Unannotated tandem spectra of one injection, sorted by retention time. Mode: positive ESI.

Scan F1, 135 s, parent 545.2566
# mz	Relative intensity
345.1821	6
344.1816	17
332.1454	24
245.0735	5
235.0906	12
231.1166	12
230.1136	100
229.1163	17
227.1015	14
215.1356	6
213.0861	19
203.1013	6
203.0666	12
199.1079	18
187.1070	12
185.0924	12
183.1500	6
183.1134	6
175.0714	9
133.0628	7
129.1028	6
86.0963	10

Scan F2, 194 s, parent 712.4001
# mz	Relative intensity
712.3996	7
598.3376	11
597.3348	35
497.3229	7
496.2853	11
428.2652	23
427.2632	78
409.2511	11
397.2499	8
383.1990	13
313.1995	17
312.1970	100
294.1850	16
286.1444	9
217.1228	60
215.1424	11
213.1273	13
212.1505	9
211.1483	51
187.0744	13
183.1531	50
116.0728	9

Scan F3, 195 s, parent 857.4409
# mz	Relative intensity
857.4402	17
710.3813	8
645.3434	9
644.3410	32
643.3387	100
612.3133	5
611.3123	16
610.3272	4
498.2255	7
497.2850	8
496.2830	28
468.2857	6
398.2156	10
397.2130	62
370.2222	4
369.2170	23
285.1298	9
284.1277	66
256.1315	5
247.1316	5
230.1149	6
155.0837	11

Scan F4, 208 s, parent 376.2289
# mz	Relative intensity
316.1494	3
282.0914	4
257.1080	8
245.1283	5
244.1347	4
244.0968	4
231.1160	4
230.1611	16
229.1585	100
227.1060	7
217.1371	12
186.1028	4
183.1510	8
183.0941	5
169.1365	4
167.0850	4
121.0852	5
120.0829	77
116.0721	12
112.0923	4
103.0574	5
86.0992	4

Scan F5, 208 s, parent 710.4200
# mz	Relative intensity
710.4168	60
496.2826	36
478.2743	24
470.2675	26
439.2630	23
397.2516	19
393.2544	25
385.2488	27
326.1778	33
316.1900	16
308.1653	24
280.1702	42
272.1642	70
227.1081	23
216.1447	17
215.1426	100
213.1267	34
209.0955	22
199.1119	23
197.1311	19
169.1371	23
155.0841	37

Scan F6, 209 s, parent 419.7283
# mz	Relative intensity
399.2040	25
371.2090	6
365.2187	15
338.2286	9
337.2243	42
252.1360	29
246.1308	7
245.1309	27
240.1723	25
231.1188	10
230.1150	80
218.1387	13
217.1343	65
213.0880	31
184.1539	7
183.1500	66
156.0840	10
155.0827	100
133.0612	20
127.0869	22
120.0808	15
110.0711	8

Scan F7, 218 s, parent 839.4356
# mz	Relative intensity
741.3971	10
643.3336	20
610.3492	13
609.3444	25
596.3293	11
595.3306	39
594.3295	100
581.3519	10
577.3012	11
399.2057	9
397.2129	16
366.2256	18
365.2224	77
338.2292	15
337.2261	64
284.1273	22
252.1367	22
245.1315	17
230.1151	36
217.1355	10
183.1505	21
155.0837	18

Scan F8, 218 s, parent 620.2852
# mz	Relative intensity
540.0144	5
361.2003	6
360.1971	23
358.1488	5
340.1376	6
264.1465	3
263.1425	23
261.0948	26
246.1349	12
245.1325	59
243.0834	3
234.1015	3
233.0998	29
229.1570	3
218.1411	17
217.1373	100
185.0954	16
168.0859	3
167.0853	10
120.0825	8
116.0723	17

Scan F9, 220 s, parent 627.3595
# mz	Relative intensity
627.3580	27
530.3040	11
399.2073	8
384.2377	23
383.2336	100
365.2246	8
357.1614	6
337.2278	11
287.1822	6
286.1799	44
270.1503	6
252.1366	8
245.1319	25
230.1605	15
229.1578	96
217.1362	38
216.1445	6
215.1424	16
183.1520	9
155.0834	30
127.0882	6
120.0829	7

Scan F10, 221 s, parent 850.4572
# mz	Relative intensity
850.4590	100
623.3421	9
622.3452	17
621.3508	52
594.3492	9
593.3531	31
440.2529	12
412.2072	9
411.2079	26
349.2274	24
326.2110	13
257.1322	62
244.1315	10
230.1185	50
229.1383	25
213.1274	13
212.1094	9
211.1510	9
201.1414	28
183.1524	9
132.0847	12
116.0708	8

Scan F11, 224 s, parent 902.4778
# mz	Relative intensity
902.4725	43
674.3218	10
588.3077	12
441.2601	23
440.2558	100
435.2301	22
350.1432	32
344.1878	14
343.2016	12
309.1596	11
230.1612	15
230.1163	15
229.1578	74
229.1036	9
217.1353	10
215.1423	10
213.1247	17
212.1082	35
167.0844	12
155.0857	11
120.0846	12
116.0731	9

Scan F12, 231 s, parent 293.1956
# mz	Relative intensity
249.1208	12
248.1180	51
231.1084	10
230.1084	100
213.1003	17
212.0982	79
207.0926	9
202.1274	9
195.0885	17
194.0865	38
193.1242	14
193.0734	12
189.0823	28
175.0651	9
171.0696	13
153.0590	10
144.0797	7
139.0455	10
138.1280	8
129.0978	7
120.0803	10
115.0071	9

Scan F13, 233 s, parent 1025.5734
# mz	Relative intensity
1025.5734	67
829.4398	12
828.4363	45
827.4359	100
783.4666	5
782.4675	22
781.4666	41
682.3984	6
654.4095	4
653.4037	9
584.3293	12
583.3280	36
555.3325	4
486.2688	5
472.2932	6
456.2705	4
455.2675	15
373.1742	9
356.1485	4
355.1642	5
342.1828	14
245.1162	9

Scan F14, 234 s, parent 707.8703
# mz	Relative intensity
670.3953	9
629.2496	10
339.2404	15
336.1566	16
332.1623	16
318.1458	20
297.1079	29
261.1255	21
247.1600	11
235.1083	50
233.1280	11
230.1169	13
229.1547	14
226.1571	25
215.1421	11
208.1212	13
207.1135	55
187.1452	14
137.0776	9
136.0761	100
129.1020	21
116.0692	11

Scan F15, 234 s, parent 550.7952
# mz	Relative intensity
399.2047	7
366.2240	5
365.2204	25
338.2255	12
337.2253	39
263.1389	9
252.1357	19
245.1282	16
240.1719	9
235.1442	21
231.1173	12
230.1144	100
217.1332	23
213.0867	26
184.1546	5
183.1504	33
155.0828	30
137.0780	6
136.0759	40
133.0618	7
120.0824	7
116.0699	6

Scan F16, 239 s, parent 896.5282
# mz	Relative intensity
896.5238	29
782.4684	9
781.4595	22
700.3989	13
699.3931	46
698.3902	100
682.3929	7
654.4068	5
653.4031	12
601.3375	7
584.3279	10
583.3257	30
540.3162	5
456.2686	9
455.2679	18
342.1837	14
245.1329	6
244.1320	6
242.1517	5
230.1168	6
227.1021	5
120.0822	5

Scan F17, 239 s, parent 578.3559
# mz	Relative intensity
498.2896	33
471.2863	44
413.2030	65
316.1484	34
280.1699	42
263.1384	44
229.1548	28
229.1179	48
215.1399	39
201.1246	39
187.1453	74
186.1236	54
185.0917	41
183.1516	38
169.1366	30
169.0980	41
157.1022	59
142.1249	30
141.1017	29
129.1038	100
86.0972	40
84.0858	29

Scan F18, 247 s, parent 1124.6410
# mz	Relative intensity
1124.6398	66
928.5067	11
927.5071	61
926.5032	100
827.4335	5
783.4673	6
782.4663	23
781.4637	42
654.4064	6
653.4025	9
585.3304	6
584.3279	18
583.3264	39
555.3300	5
486.2715	6
472.2400	12
455.2676	16
455.2203	5
454.2286	6
344.1811	17
342.1827	13
199.1437	5

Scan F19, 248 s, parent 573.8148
# mz	Relative intensity
508.2418	15
475.7431	27
475.2457	69
474.7447	100
455.2680	19
426.7203	33
426.2147	38
425.2112	19
376.6911	15
344.1779	16
245.1317	18
244.1317	21
227.1101	17
217.1329	33
200.1453	24
199.1438	32
199.1054	18
172.1507	15
171.1488	89
169.1298	21
116.0707	32
110.0712	26

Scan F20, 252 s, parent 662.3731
# mz	Relative intensity
583.3271	17
497.3148	8
496.3130	20
478.3010	8
455.2640	14
427.2668	8
398.2434	8
397.2416	20
355.1613	8
342.1795	13
299.1837	8
298.1754	20
296.1960	7
246.1171	14
245.1130	100
227.1022	12
199.1068	10
195.1147	7
181.0967	10
169.1325	7
120.0804	13
101.0704	7

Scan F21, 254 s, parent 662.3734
# mz	Relative intensity
584.3333	16
583.3293	19
555.3243	19
496.3132	24
455.2662	17
397.2383	26
355.1589	16
342.1829	21
341.1855	18
298.1774	24
245.1136	100
244.1295	22
230.1126	17
229.1563	25
213.1234	22
199.1073	16
181.0969	17
169.1330	21
148.0588	16
136.0783	20
133.0636	17
120.0798	16

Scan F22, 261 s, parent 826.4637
# mz	Relative intensity
726.4255	21
725.4172	49
707.4073	22
626.3500	28
584.3295	22
583.3257	68
496.3109	21
454.2290	19
395.2637	29
345.1824	18
344.1798	100
342.1804	22
331.1609	32
298.1775	25
296.1957	34
247.1289	23
231.1154	24
230.1148	49
229.1186	20
227.1031	42
199.1103	23
197.1284	24

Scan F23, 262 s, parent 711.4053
# mz	Relative intensity
584.3223	17
583.3224	42
555.3305	15
496.3134	35
456.2640	13
455.2640	12
443.2319	12
398.2471	12
397.2435	34
345.1827	20
344.1806	100
342.1823	35
326.1701	16
298.1756	37
297.1859	20
296.1949	17
247.1289	24
229.1194	46
228.1026	13
227.1026	89
199.1082	85
197.1284	18

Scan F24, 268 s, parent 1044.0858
# mz	Relative intensity
1033.6045	7
1032.6046	6
865.4705	5
845.4418	6
829.4403	5
828.4367	13
827.4312	37
584.3261	8
583.3236	22
555.3389	7
537.3008	7
472.3069	7
456.2668	7
455.2654	10
355.1601	8
342.1820	5
246.1165	14
245.1141	100
228.1333	8
200.1384	5
197.1279	5
148.0583	5

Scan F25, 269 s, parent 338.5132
# mz	Relative intensity
313.1838	12
271.0764	13
266.1530	14
249.1410	11
244.1662	28
240.1338	21
209.1112	13
205.0983	12
194.1022	16
193.0953	37
155.0919	23
150.0936	15
149.1209	11
147.1121	31
139.0859	15
130.0827	13
129.1021	16
120.0811	35
110.0719	100
104.0590	11
102.0532	12
93.0445	14

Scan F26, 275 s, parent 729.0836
# mz	Relative intensity
638.3744	20
638.3387	20
584.3339	16
583.3264	33
537.3099	23
472.2853	17
455.2658	28
409.2429	17
344.1847	100
342.1830	26
247.1304	17
230.1177	20
229.1570	27
227.1042	55
217.1354	21
209.0962	18
201.1378	17
200.1403	92
199.1077	26
195.1202	15
155.1170	22
129.1045	19

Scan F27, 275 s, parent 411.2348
# mz	Relative intensity
391.1948	26
367.1707	24
337.9630	17
324.1316	28
321.1696	18
301.1126	23
299.1617	19
299.0980	21
282.1525	20
281.1414	18
253.1531	49
252.1503	100
243.0928	22
240.1038	17
238.0953	25
220.1223	21
211.2133	17
198.1013	26
182.1270	28
144.0432	18
129.1053	21
120.0841	24

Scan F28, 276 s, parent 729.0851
# mz	Relative intensity
638.3446	34
620.3450	23
584.3216	41
583.3280	58
537.3030	25
455.2655	37
454.2265	20
427.2664	31
344.1823	75
342.1809	55
308.1987	21
245.1240	35
229.1219	44
228.1342	28
227.1032	61
226.1201	25
217.1345	34
200.1377	100
199.1071	41
197.1305	33
183.1143	30
120.0837	32

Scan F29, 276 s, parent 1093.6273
# mz	Relative intensity
1032.6003	12
1025.5767	10
928.5125	16
927.5031	24
926.4992	31
866.4831	18
834.4783	8
764.4259	9
638.3419	9
584.3278	12
583.3285	23
472.2396	17
454.2329	9
345.1865	19
344.1826	100
342.1795	7
326.1758	10
314.1829	8
308.1944	13
229.1177	16
227.1024	31
199.1085	12

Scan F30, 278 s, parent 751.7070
# mz	Relative intensity
658.2651	14
631.5472	15
361.1884	23
340.0565	17
336.1965	17
316.1668	27
263.1183	27
262.1185	81
245.0945	21
244.0904	19
235.1032	15
234.1243	35
229.1493	23
219.0736	15
217.0965	60
159.0894	20
136.0992	15
136.0731	23
121.0817	27
120.0805	100
86.0982	14
53.9567	14

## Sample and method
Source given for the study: environmental samples
MS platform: maXis
Preparation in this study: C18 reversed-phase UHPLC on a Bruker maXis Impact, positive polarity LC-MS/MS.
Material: bacterial isolate
Setting: cave
Title: Cave Bacteria Metabolic Profiling
Keywords: Cave Bacteria
